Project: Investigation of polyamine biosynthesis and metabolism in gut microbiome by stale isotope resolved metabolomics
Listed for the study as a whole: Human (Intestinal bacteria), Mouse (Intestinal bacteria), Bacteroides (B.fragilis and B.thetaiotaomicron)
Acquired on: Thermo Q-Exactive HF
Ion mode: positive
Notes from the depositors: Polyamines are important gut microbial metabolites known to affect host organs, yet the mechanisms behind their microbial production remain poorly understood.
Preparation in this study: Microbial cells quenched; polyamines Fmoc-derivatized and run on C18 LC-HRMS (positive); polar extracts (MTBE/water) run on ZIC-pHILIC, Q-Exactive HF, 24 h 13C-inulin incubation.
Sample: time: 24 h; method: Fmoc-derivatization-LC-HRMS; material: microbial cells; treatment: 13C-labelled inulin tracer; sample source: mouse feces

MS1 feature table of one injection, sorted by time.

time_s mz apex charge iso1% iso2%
949 130.1182 1.5e6 - - -
950 131.1561 2.1e6 - - -
950 130.1192 1.5e6 - - -
952 130.1197 1.5e6 - - -
953 131.1560 2.4e6 - - -
953 124.0869 1.9e6 - - -
953 361.3304 6.8e5 - - -
953 130.1990 1.9e6 - - -
957 131.1565 1.6e6 - - -
959 130.1188 1.9e6 - - -
959 114.0915 1.3e6 - - -
962 80.0500 1.6e6 - - -
962 130.1993 1.6e6 - - -
972 130.1978 1.2e6 - - -
973 130.1189 1.9e6 - - -
974 130.1663 3.1e6 - - -
974 130.1999 1.5e6 - - -
974 130.1691 9.7e5 - - -
974 130.1204 1.5e6 - - -
974 100.0759 5.4e5 - - -
975 130.1982 1.8e6 - - -
976 130.1188 1.9e6 1 9 -
977 89.0601 7.7e5 - - -
977 130.1756 5.0e5 - - -
977 301.1404 5.0e5 - - -
978 99.5125 1.1e6 - - -
978 130.1990 1.8e6 1 9 -
979 130.1194 1.8e6 - - -
979 99.5125 1.7e6 - - -
981 130.1990 1.8e6 - - -
981 130.1184 1.6e6 - - -
982 81.0704 7.4e5 - - -
982 131.1560 2.4e6 - - -
982 130.1194 1.7e6 - - -
982 116.1433 5.2e5 - - -
984 132.1654 2.4e6 - - -
984 101.0600 2.0e6 - - -
984 130.1201 1.3e6 - - -
984 130.1754 5.2e5 - - -
984 130.1713 5.4e5 - - -
985 130.1424 5.9e5 - - -
986 108.5177 3.0e6 - - -
986 130.1990 1.7e6 - - -
987 130.1183 1.4e6 - - -
988 131.1560 2.3e6 - - -
988 114.0915 2.1e6 - - -
988 80.0500 1.8e6 - - -
988 116.9719 1.4e6 - - -
988 101.0600 2.6e6 - - -
989 131.1565 2.3e6 - - -
989 130.1989 1.7e6 - - -
989 101.5090 1.1e6 - - -
989 118.0863 9.4e5 - - -
990 114.0915 2.2e6 - - -
990 104.0497 9.5e5 - - -
990 109.0194 5.2e5 - - -
990 101.0600 3.2e6 - - -
990 116.9720 2.2e6 - - -
990 88.0047 1.6e6 - - -
990 119.9570 7.1e5 - - -
991 130.1187 1.7e6 - - -
991 78.9993 5.2e5 - - -
991 109.5154 3.2e6 - - -
991 247.1661 9.5e5 - - -
991 141.9832 2.4e6 - - -
991 252.9724 2.3e6 - - -
991 111.5193 1.9e6 - - -
991 120.0255 6.2e5 - - -
991 186.9807 5.9e5 - - -
991 140.9953 5.8e5 - - -
991 207.0171 5.7e5 - - -
992 165.9908 2.1e6 - - -
992 82.5376 1.7e6 - - -
992 184.0014 1.1e6 - - -
992 156.9904 1.0e6 - - -
992 167.9862 8.1e5 - - -
992 94.0454 8.1e5 - - -
992 111.5220 7.9e5 - - -
992 114.9565 5.3e5 - - -
992 138.9798 1.7e6 - - -
992 143.9587 1.3e6 - - -
992 130.1204 1.1e6 - - -
992 97.0099 1.0e6 - - -
992 140.9752 7.2e5 - - -
992 135.9697 5.5e5 - - -
992 131.1560 2.1e6 - - -
992 184.9854 1.6e6 - - -
992 130.1988 1.6e6 - - -
992 118.9673 9.4e5 - - -
992 90.5263 8.4e5 - - -
992 157.9882 7.9e5 - - -
992 113.0168 5.1e5 - - -
993 101.5090 1.4e6 - - -
993 161.9694 5.3e5 - - -
993 98.9617 1.8e6 - - -
993 133.9746 1.1e6 - - -
993 144.9565 6.1e5 - - -
993 116.9620 2.9e6 - - -
993 116.9720 2.2e6 - - -
993 270.9829 7.4e5 - - -
